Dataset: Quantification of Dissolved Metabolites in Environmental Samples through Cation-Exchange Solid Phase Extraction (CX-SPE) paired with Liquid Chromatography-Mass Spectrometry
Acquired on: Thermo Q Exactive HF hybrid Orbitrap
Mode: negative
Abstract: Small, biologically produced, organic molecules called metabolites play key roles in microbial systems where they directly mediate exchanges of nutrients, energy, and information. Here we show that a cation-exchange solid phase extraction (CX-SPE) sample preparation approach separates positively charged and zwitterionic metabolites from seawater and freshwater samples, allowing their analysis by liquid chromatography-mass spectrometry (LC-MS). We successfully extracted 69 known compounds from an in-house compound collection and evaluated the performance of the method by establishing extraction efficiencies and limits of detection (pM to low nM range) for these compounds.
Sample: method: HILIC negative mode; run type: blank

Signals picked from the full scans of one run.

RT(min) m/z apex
3.60 227.176 4.1e4
3.60 215.083 4.1e4
3.62 124.051 2.9e5
3.62 150.067 2.8e5
3.62 186.078 2.5e5
3.62 122.035 2.4e5
3.62 175.062 2.0e5
3.62 167.053 1.6e5
3.62 108.019 1.4e5
3.62 123.067 1.3e5
3.62 202.073 1.2e5
3.62 161.046 9.0e4
3.62 117.045 6.5e4
3.62 166.957 6.4e4
3.62 138.030 6.0e4
3.62 148.062 5.8e4
3.62 239.113 5.4e4
3.62 211.074 5.0e4
3.62 140.046 4.7e4
3.62 168.030 4.2e4
3.62 93.972 4.0e4
3.62 115.050 3.9e4
3.62 125.071 3.9e4
3.63 116.024 1.4e5
3.63 141.074 7.7e4
3.63 76.003 6.0e4
3.63 165.041 4.6e4
3.65 94.962 3.8e4
3.66 215.002 1.3e5
3.66 242.013 8.8e4
3.66 212.018 7.5e4
3.66 61.027 6.3e4
3.66 154.014 5.0e4
3.68 61.001 2.7e5
3.68 230.013 7.0e4
3.68 189.981 6.6e4
3.68 172.051 4.2e4
3.68 382.207 4.1e4
3.68 221.082 3.9e4
3.68 111.008 3.8e4
3.70 159.067 2.8e5
3.70 144.056 1.5e5
3.70 187.062 1.5e5
3.70 189.078 1.4e5
3.70 155.035 7.8e4
3.70 230.105 6.2e4
3.70 147.030 5.3e4
3.70 201.089 5.0e4
3.70 158.035 4.3e4
3.70 132.019 3.8e4
3.70 121.059 3.7e4
3.71 147.067 2.6e5
3.71 61.116 1.9e5
3.71 169.052 7.8e4
3.71 127.076 7.5e4
3.73 122.035 2.0e5
3.73 108.056 1.6e5
3.73 201.023 1.6e5
3.73 155.071 1.4e5
3.73 297.154 9.2e4
3.73 229.063 7.6e4
3.73 212.878 7.5e4
3.73 211.276 7.1e4
3.73 135.030 5.9e4
3.73 243.100 5.6e4
3.73 87.019 4.6e4
3.73 223.073 4.4e4
3.73 108.045 3.7e4
3.74 108.019 1.6e5
3.74 111.019 1.0e5
3.74 61.017 9.7e4
3.74 212.131 9.4e4
3.74 94.040 6.5e4
3.74 199.062 6.0e4
3.74 123.019 5.0e4
3.74 187.073 4.7e4
3.74 229.084 4.4e4
3.74 240.089 4.2e4
3.74 471.944 4.2e4
3.74 170.046 4.0e4
3.74 632.258 3.8e4
3.76 103.039 1.4e5
3.76 155.988 8.7e4
3.76 227.170 6.3e4
3.76 168.999 6.2e4
3.76 153.030 4.1e4
3.77 199.018 1.8e5
3.77 205.050 5.7e4
3.77 379.138 4.2e4
3.77 151.039 4.0e4
3.77 228.205 3.8e4
3.79 219.067 8.2e4
3.79 61.036 6.3e4
3.79 207.066 4.5e4
3.80 258.922 7.2e4
3.82 272.019 1.6e5
3.82 157.086 8.1e4
3.84 200.002 1.6e5
3.84 152.035 3.7e4
3.85 232.925 1.3e5
3.85 162.959 5.5e4
3.85 183.004 4.8e4
3.85 155.946 4.5e4
3.85 207.050 4.3e4
3.85 78.973 4.1e4
3.87 208.934 2.4e5
3.87 210.932 1.2e5
3.87 286.912 1.1e5
3.87 194.906 1.1e5
3.87 313.932 6.0e4
3.87 288.058 6.0e4
3.87 113.023 5.2e4
3.87 134.972 4.9e4
3.87 61.010 4.2e4
3.88 78.966 2.1e5
3.88 194.076 1.3e5
3.88 173.957 1.1e5
3.88 191.093 9.6e4
3.88 212.018 7.5e4
3.88 147.030 5.9e4
3.88 198.954 5.1e4
3.88 108.995 4.2e4
3.88 164.065 4.0e4
3.90 209.999 9.6e4
3.90 421.170 5.1e4
3.90 94.962 5.1e4
3.90 265.157 4.4e4
3.90 166.014 4.1e4
3.90 275.093 3.8e4
3.90 178.062 3.7e4
3.91 269.249 3.7e4
3.93 84.950 5.4e4
3.95 212.133 6.8e4
3.95 100.003 5.9e4
3.95 257.240 5.4e4
3.95 146.054 5.2e4
3.95 121.059 4.8e4
3.95 148.070 4.8e4
3.95 151.051 3.8e4
3.95 126.030 3.7e4
3.96 82.953 1.6e5
3.96 227.166 6.2e4
3.96 61.004 4.8e4
3.99 144.056 2.0e5
3.99 167.053 1.6e5
3.99 61.116 1.5e5
3.99 97.040 1.5e5
3.99 148.062 8.9e4
3.99 122.071 7.6e4
3.99 61.017 6.0e4
3.99 179.057 5.1e4
3.99 252.100 4.7e4
3.99 178.073 4.1e4
3.99 108.044 4.0e4
3.99 158.055 3.9e4
4.01 150.030 5.3e4
4.01 176.094 4.9e4
4.01 93.045 4.7e4
4.01 189.089 4.3e4
4.04 90.009 3.0e5
4.04 89.013 2.0e5
4.04 198.078 1.9e5
4.04 225.089 1.5e5
4.04 156.056 1.0e5
4.04 142.040 9.2e4
4.04 199.073 8.4e4
4.04 188.094 7.8e4
4.04 227.105 7.3e4
4.04 134.059 7.1e4
4.04 211.074 6.2e4
4.04 176.057 5.4e4
4.04 255.100 5.0e4
4.04 147.056 4.9e4
4.04 172.051 4.7e4
4.04 241.085 4.5e4
4.06 135.067 2.0e5
4.06 172.062 1.8e5
4.06 116.024 1.7e5
4.06 185.083 1.5e5
4.06 161.083 1.3e5
4.06 190.073 1.2e5
4.06 210.078 1.0e5
4.06 119.024 7.9e4
4.06 237.090 6.9e4
4.06 243.100 6.4e4
4.06 215.105 3.8e4
4.06 158.035 3.8e4
4.07 159.067 3.3e5
4.07 186.078 2.8e5
4.07 122.035 2.7e5
4.07 96.056 2.0e5
4.07 162.067 1.8e5
4.07 173.083 1.7e5
4.07 121.040 1.4e5
4.07 200.094 1.3e5
4.07 160.051 1.0e5
4.07 135.055 9.8e4
4.07 204.089 8.5e4
4.07 135.030 6.8e4
4.07 172.070 5.8e4
